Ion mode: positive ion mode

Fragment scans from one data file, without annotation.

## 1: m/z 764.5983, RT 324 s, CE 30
• 84.9564, int 4
• 86.0963, int 15
• 87.0997, int 6
• 91.0542, int 2
• 124.9998, int 10
• 126.0033, int 2
• 127.0041, int 3
• 184.0733, int 61
• 185.0769, int 24
• 186.0777, int 19
• 187.0811, int 5
• 229.1298, int 16
• 623.5027, int 14
• 764.5986, int 100

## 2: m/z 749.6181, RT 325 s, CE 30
• 86.0963, int 20
• 87.0997, int 5
• 124.9998, int 13
• 184.0733, int 100
• 185.0769, int 23
• 186.0776, int 15
• 187.0813, int 3
• 229.1166, int 5
• 229.1221, int 9
• 229.1276, int 15
• 229.1371, int 12
• 229.1457, int 2
• 608.5596, int 3
• 749.6199, int 71

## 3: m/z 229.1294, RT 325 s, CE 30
• 184.1697, int 14
• 229.1272, int 89
• 229.1299, int 100

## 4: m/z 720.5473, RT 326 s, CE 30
• 86.0963, int 19
• 124.9998, int 10
• 184.0732, int 100
• 185.0769, int 4
• 186.0777, int 2
• 229.1223, int 6
• 229.1302, int 4
• 229.1390, int 4
• 229.1431, int 3

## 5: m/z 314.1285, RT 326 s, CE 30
• 181.0759, int 9
• 182.0836, int 71
• 229.1238, int 30
• 229.1347, int 17
• 229.1401, int 12
• 269.2673, int 6
• 314.1284, int 100

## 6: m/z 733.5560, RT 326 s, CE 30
• 86.0963, int 16
• 87.0997, int 2
• 124.9998, int 10
• 184.0733, int 88
• 185.0769, int 13
• 229.1269, int 3
• 229.1297, int 3
• 229.1344, int 2
• 733.5552, int 100

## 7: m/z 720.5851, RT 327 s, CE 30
• 80.0624, int 2
• 80.0661, int 2
• 86.0963, int 19
• 124.9998, int 11
• 184.0733, int 100
• 185.0769, int 4
• 229.1234, int 3
• 229.1265, int 4
• 229.1297, int 4
• 229.1336, int 5
• 229.1386, int 2
• 579.5253, int 2
• 720.5827, int 17
• 720.5904, int 53

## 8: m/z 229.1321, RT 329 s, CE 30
• 184.1698, int 14
• 229.1302, int 100
• 229.1347, int 54

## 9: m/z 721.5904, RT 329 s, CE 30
• 86.0963, int 16
• 87.0996, int 2
• 124.9998, int 11
• 184.0733, int 100
• 185.0769, int 16
• 186.0777, int 2
• 229.1296, int 13
• 721.5925, int 55

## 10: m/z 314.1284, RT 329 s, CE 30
• 182.0836, int 50
• 229.1210, int 41
• 229.1270, int 100
• 229.1370, int 58
• 314.1285, int 76

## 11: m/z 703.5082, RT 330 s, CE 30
• 86.0963, int 19
• 87.0995, int 3
• 89.0595, int 3
• 104.1069, int 2
• 124.9999, int 13
• 184.0733, int 100
• 185.0769, int 15
• 229.1061, int 3
• 229.1108, int 5
• 229.1252, int 18
• 229.1335, int 27
• 229.1470, int 5
• 703.5077, int 85

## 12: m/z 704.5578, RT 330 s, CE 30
• 83.0856, int 5
• 86.0963, int 19
• 124.9998, int 14
• 184.0733, int 100
• 229.1076, int 6
• 229.1199, int 20
• 229.1224, int 31
• 229.1387, int 26
• 229.1500, int 6
• 563.5416, int 17
• 704.5634, int 73

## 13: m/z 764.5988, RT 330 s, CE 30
• 84.9564, int 3
• 86.0963, int 16
• 87.0997, int 5
• 124.9998, int 10
• 127.0041, int 3
• 184.0733, int 69
• 185.0769, int 21
• 186.0777, int 18
• 187.0811, int 4
• 229.1299, int 14
• 229.1353, int 11
• 623.5025, int 7
• 764.5989, int 100

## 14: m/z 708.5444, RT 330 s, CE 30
• 86.0963, int 14
• 87.0996, int 3
• 124.9997, int 9
• 184.0732, int 82
• 185.0768, int 22
• 186.0776, int 9
• 229.1301, int 33
• 495.2661, int 3
• 551.3311, int 3
• 663.4529, int 4
• 708.5446, int 100

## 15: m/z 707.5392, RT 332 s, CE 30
• 86.0963, int 17
• 87.0996, int 3
• 124.9997, int 11
• 184.0732, int 100
• 185.0768, int 16
• 707.5397, int 95

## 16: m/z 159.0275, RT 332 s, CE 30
• 72.0444, int 15
• 159.0276, int 100

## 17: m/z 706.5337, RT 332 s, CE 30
• 86.0963, int 19
• 124.9998, int 11
• 184.0732, int 100
• 185.0768, int 5
• 186.0776, int 2
• 229.1245, int 3
• 229.1371, int 2
• 706.5339, int 90

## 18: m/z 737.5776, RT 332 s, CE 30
• 86.0963, int 16
• 124.9998, int 9
• 184.0732, int 83
• 185.0768, int 31
• 186.0778, int 25
• 229.1238, int 46
• 229.1302, int 36
• 229.1399, int 17
• 229.1543, int 6
• 737.5777, int 100

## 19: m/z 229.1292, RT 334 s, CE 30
• 184.1696, int 13
• 229.1299, int 100

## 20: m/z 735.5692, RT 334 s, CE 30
• 86.0963, int 21
• 87.0997, int 3
• 124.9998, int 13
• 184.0733, int 100
• 185.0769, int 16
• 186.0777, int 5
• 229.1223, int 2
• 229.1267, int 3
• 229.1298, int 4
• 229.1345, int 3
• 735.5683, int 95

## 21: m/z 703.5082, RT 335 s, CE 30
• 86.0963, int 18
• 87.0996, int 3
• 89.0595, int 3
• 124.9998, int 12
• 184.0733, int 100
• 185.0770, int 14
• 229.1093, int 3
• 229.1205, int 7
• 229.1269, int 18
• 229.1297, int 21
• 229.1324, int 3
• 229.1359, int 12
• 229.1515, int 3
• 703.5076, int 96

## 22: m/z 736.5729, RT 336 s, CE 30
• 86.0963, int 18
• 87.0997, int 4
• 124.9998, int 12
• 184.0733, int 87
• 185.0769, int 24
• 186.0777, int 12
• 229.1167, int 2
• 229.1249, int 7
• 229.1298, int 8
• 229.1327, int 8
• 229.1363, int 4
• 229.1405, int 2
• 736.5739, int 100

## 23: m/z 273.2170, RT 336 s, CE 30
• 229.1221, int 48
• 229.1254, int 62
• 229.1385, int 42
• 229.1413, int 12
• 255.1742, int 12
• 273.2174, int 100

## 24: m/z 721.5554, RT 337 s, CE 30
• 86.0963, int 18
• 87.0997, int 3
• 124.9998, int 10
• 184.0733, int 100
• 185.0769, int 15
• 229.1305, int 6
• 721.5626, int 29

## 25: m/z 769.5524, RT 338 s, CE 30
• 86.0963, int 14
• 146.9817, int 36
• 184.0736, int 20
• 229.1298, int 100
• 754.5363, int 18
• 755.5394, int 19
• 756.5466, int 13

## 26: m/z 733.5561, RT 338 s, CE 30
• 86.0963, int 18
• 87.0997, int 2
• 124.9998, int 12
• 184.0732, int 94
• 185.0768, int 14
• 229.1333, int 3
• 733.5550, int 100

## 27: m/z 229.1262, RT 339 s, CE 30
• 184.1697, int 12
• 229.1269, int 19
• 229.1300, int 100

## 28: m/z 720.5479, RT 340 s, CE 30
• 80.0624, int 2
• 86.0963, int 17
• 124.9998, int 11
• 184.0733, int 100
• 185.0769, int 3
• 229.1239, int 3
• 229.1268, int 4
• 229.1300, int 3
• 229.1326, int 3
• 229.1364, int 3
• 720.5462, int 50
• 720.5571, int 19

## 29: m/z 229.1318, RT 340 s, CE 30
• 184.1697, int 14
• 229.1326, int 100

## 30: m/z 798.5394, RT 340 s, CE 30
• 86.0963, int 20
• 124.9997, int 6
• 162.9556, int 9
• 184.0732, int 42
• 229.1208, int 11
• 229.1274, int 28
• 229.1371, int 18
• 739.4625, int 6
• 798.5388, int 100

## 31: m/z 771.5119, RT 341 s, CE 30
• 86.0963, int 16
• 162.9555, int 8
• 184.0733, int 18
• 229.1328, int 64
• 712.4359, int 6
• 771.5094, int 100

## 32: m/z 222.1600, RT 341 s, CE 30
• 86.0599, int 100
• 222.1602, int 25

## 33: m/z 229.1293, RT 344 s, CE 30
• 184.1694, int 100

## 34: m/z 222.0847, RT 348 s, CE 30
• 86.0599, int 90
• 222.0867, int 100

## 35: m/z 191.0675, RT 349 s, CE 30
• 88.0215, int 44
• 116.0526, int 11
• 121.0509, int 22
• 191.0677, int 100

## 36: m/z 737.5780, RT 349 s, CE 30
• 81.9541, int 4
• 86.0963, int 17
• 87.0996, int 5
• 124.9999, int 11
• 184.0732, int 70
• 185.0769, int 22
• 186.0777, int 17
• 187.0811, int 3
• 229.1299, int 50
• 737.5776, int 100

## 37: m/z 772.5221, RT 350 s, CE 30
• 86.0963, int 17
• 124.9996, int 5
• 162.9556, int 10
• 184.0731, int 71
• 229.1276, int 23
• 713.4425, int 8
• 772.5164, int 100

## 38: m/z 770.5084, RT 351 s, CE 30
• 86.0963, int 14
• 124.9998, int 8
• 162.9557, int 8
• 184.0733, int 54
• 229.0986, int 3
• 229.1040, int 3
• 229.1133, int 6
• 229.1185, int 11
• 229.1343, int 21
• 229.1394, int 15
• 229.1542, int 3
• 629.5493, int 3
• 711.4355, int 5
• 770.5079, int 100

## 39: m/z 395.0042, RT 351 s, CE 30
• 181.9859, int 100
• 229.1302, int 70
• 340.9822, int 43
• 367.9934, int 23

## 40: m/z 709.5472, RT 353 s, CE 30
• 86.0963, int 15
• 87.0997, int 6
• 124.9999, int 8
• 184.0732, int 76
• 185.0768, int 31
• 186.0778, int 22
• 187.0811, int 4
• 229.1215, int 6
• 229.1268, int 14
• 229.1301, int 41
• 229.1378, int 8
• 229.1532, int 5
• 709.5474, int 100

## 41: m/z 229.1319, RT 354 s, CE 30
• 184.1694, int 100

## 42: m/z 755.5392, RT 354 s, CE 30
• 83.9497, int 5
• 86.0963, int 12
• 124.9998, int 4
• 146.9818, int 24
• 184.0733, int 39
• 229.1213, int 13
• 229.1242, int 26
• 229.1297, int 42
• 229.1345, int 5
• 229.1381, int 14
• 229.1544, int 4
• 550.4897, int 5
• 572.4717, int 9
• 755.5382, int 100

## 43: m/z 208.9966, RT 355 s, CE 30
• 181.9859, int 100
• 208.9967, int 18

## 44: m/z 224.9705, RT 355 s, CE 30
• 100.1120, int 39
• 105.0335, int 37
• 197.9597, int 100
• 207.1492, int 38
• 224.9708, int 38

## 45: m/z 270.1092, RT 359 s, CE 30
• 136.0618, int 100
• 137.0653, int 33
• 138.0686, int 13
• 229.1299, int 42
• 270.1090, int 55

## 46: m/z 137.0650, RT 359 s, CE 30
• 81.0699, int 4
• 92.0573, int 4
• 95.0856, int 4
• 110.0713, int 4
• 137.0653, int 100

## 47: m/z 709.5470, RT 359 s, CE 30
• 86.0963, int 16
• 87.0997, int 6
• 124.9998, int 10
• 184.0733, int 74
• 185.0770, int 26
• 186.0777, int 24
• 229.1167, int 13
• 229.1199, int 15
• 229.1335, int 13
• 229.1362, int 35
• 229.1388, int 19
• 229.1586, int 4
• 664.4580, int 4
• 709.5474, int 100

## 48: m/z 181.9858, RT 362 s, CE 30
• 181.9858, int 100
• 182.0099, int 9
• 182.0810, int 13
• 182.1177, int 13
• 182.1646, int 31
• 182.1904, int 16

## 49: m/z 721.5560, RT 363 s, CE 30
• 86.0964, int 17
• 87.0997, int 3
• 124.9998, int 9
• 184.0733, int 100
• 185.0770, int 12
• 229.1329, int 7
• 721.5632, int 38

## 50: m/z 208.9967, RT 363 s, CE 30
• 181.9858, int 100
• 208.9968, int 17

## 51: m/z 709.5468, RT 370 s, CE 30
• 86.0964, int 12
• 87.0997, int 4
• 124.9999, int 9
• 184.0733, int 74
• 185.0769, int 34
• 186.0777, int 24
• 229.1297, int 47
• 229.1367, int 8
• 709.5472, int 100

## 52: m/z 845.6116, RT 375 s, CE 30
• 184.0734, int 44
• 229.1047, int 17
• 229.1297, int 100
• 229.1560, int 21
• 732.5558, int 27

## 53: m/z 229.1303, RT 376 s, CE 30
• 114.0662, int 11
• 184.1698, int 17
• 229.1297, int 100

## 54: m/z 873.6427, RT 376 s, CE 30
• 184.0733, int 65
• 229.1300, int 100
• 760.5821, int 53

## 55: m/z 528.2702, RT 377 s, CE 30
• 89.0597, int 4
• 114.0661, int 100
• 133.0858, int 3
• 229.1299, int 38
• 528.2708, int 5

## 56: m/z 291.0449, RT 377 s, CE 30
• 177.9876, int 5
• 195.9967, int 76
• 219.0127, int 20
• 229.1299, int 48
• 229.1378, int 23
• 291.0450, int 100

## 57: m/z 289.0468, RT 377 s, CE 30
• 106.0862, int 3
• 175.9892, int 4
• 193.9985, int 87
• 203.9941, int 3
• 217.0145, int 20
• 229.1185, int 4
• 229.1206, int 8
• 229.1233, int 15
• 229.1264, int 20
• 229.1299, int 20
• 229.1351, int 17
• 229.1380, int 11
• 229.1410, int 5
• 289.0468, int 100

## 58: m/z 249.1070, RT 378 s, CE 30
• 136.0481, int 100
• 190.1230, int 3
• 229.1239, int 15
• 229.1279, int 25
• 229.1350, int 3
• 229.1401, int 6
• 249.1087, int 5

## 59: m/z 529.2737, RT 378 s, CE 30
• 105.0698, int 90
• 114.0661, int 100
• 229.1224, int 18

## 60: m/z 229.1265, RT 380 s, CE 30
• 184.1697, int 100

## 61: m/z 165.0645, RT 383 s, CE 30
• 93.0699, int 16
• 95.0485, int 12
• 121.0650, int 13
• 165.0648, int 100

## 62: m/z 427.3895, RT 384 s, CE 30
• 57.0699, int 6
• 71.0856, int 4
• 229.1204, int 10
• 229.1234, int 32
• 229.1271, int 7
• 229.1300, int 49
• 229.1357, int 26
• 229.1394, int 23
• 324.3010, int 4
• 324.3260, int 100
• 427.3890, int 23

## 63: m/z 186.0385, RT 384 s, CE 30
• 186.0386, int 100
• 186.0771, int 4
• 186.1490, int 6
• 186.1854, int 7

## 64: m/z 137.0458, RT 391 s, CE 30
• 137.0458, int 100
• 137.0711, int 4
• 137.0822, int 14
• 137.0958, int 4

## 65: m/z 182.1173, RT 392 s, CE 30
• 182.0808, int 37
• 182.1176, int 100
• 182.1903, int 57

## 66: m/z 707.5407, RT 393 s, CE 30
• 86.0964, int 12
• 125.0001, int 13
• 184.0733, int 100
• 185.0766, int 16
• 229.1230, int 59
• 229.1391, int 38
• 707.5417, int 79

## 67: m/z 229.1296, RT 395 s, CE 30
• 184.1696, int 100

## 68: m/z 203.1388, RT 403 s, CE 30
• 86.0963, int 100
• 121.0431, int 4
• 203.1389, int 17

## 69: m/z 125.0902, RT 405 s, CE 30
• 42.0338, int 40
• 43.0372, int 13
• 83.0603, int 34
• 125.0903, int 100

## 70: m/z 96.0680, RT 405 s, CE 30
• 42.0339, int 18
• 55.0417, int 13
• 96.0681, int 100

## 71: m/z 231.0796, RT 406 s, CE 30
• 122.0838, int 16
• 123.0917, int 7
• 229.1196, int 14
• 229.1251, int 35
• 229.1297, int 50
• 229.1337, int 8
• 229.1359, int 35
• 229.1412, int 8
• 231.0797, int 100

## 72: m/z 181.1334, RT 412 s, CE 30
• 72.0809, int 41
• 122.0966, int 47
• 181.1336, int 100

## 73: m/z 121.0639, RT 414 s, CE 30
• 81.0446, int 16
• 93.0446, int 22
• 93.0699, int 17
• 94.0398, int 13
• 121.0637, int 100

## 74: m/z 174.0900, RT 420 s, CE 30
• 92.0368, int 34
• 130.1226, int 24
• 174.0902, int 100

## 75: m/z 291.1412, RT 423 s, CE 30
• 229.1184, int 7
• 229.1223, int 22
• 229.1344, int 37
• 229.1386, int 18
• 291.1414, int 100

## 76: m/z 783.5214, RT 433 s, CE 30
• 104.0493, int 7
• 121.0760, int 100
• 229.1264, int 9
• 783.5272, int 5

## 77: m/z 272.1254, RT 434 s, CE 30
• 229.1213, int 44
• 229.1299, int 85
• 229.1327, int 96
• 229.1378, int 47
• 255.0992, int 8
• 272.1254, int 100

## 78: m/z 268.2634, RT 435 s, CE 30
• 136.0618, int 100
• 229.1300, int 58
• 268.2635, int 64

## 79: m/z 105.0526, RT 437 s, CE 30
• 59.0492, int 3
• 61.0841, int 2
• 96.0522, int 3
• 105.0527, int 100

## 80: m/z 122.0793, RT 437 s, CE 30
• 81.0447, int 1
• 104.0494, int 2
• 105.0527, int 28
• 122.0793, int 100

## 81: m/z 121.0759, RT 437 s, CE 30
• 81.0447, int 1
• 104.0494, int 26
• 121.0760, int 100

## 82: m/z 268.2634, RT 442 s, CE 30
• 57.0698, int 6
• 136.0617, int 100
• 229.1301, int 11
• 268.2634, int 93

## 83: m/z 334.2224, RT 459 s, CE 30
• 97.1010, int 8
• 215.1278, int 100
• 229.1301, int 63
• 334.2225, int 73

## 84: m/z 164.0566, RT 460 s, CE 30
• 137.0459, int 10
• 164.0567, int 100

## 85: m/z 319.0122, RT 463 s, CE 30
• 229.1213, int 13
• 229.1259, int 7
• 229.1378, int 14
• 319.0122, int 100

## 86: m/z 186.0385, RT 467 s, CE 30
• 186.0391, int 100
• 186.1859, int 20

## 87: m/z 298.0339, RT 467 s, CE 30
• 136.0617, int 11
• 229.1201, int 23
• 229.1364, int 50
• 298.0337, int 100

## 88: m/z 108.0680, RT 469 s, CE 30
• 67.0415, int 17
• 108.0681, int 100

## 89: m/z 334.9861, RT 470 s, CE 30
• 229.1297, int 85
• 229.1332, int 38
• 334.9862, int 100

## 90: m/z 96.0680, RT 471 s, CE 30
• 95.0602, int 43
• 96.0442, int 85
• 96.0554, int 100
• 96.0680, int 74
• 96.0805, int 19

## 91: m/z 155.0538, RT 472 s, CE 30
• 73.0760, int 60
• 97.0649, int 14
• 155.0540, int 100
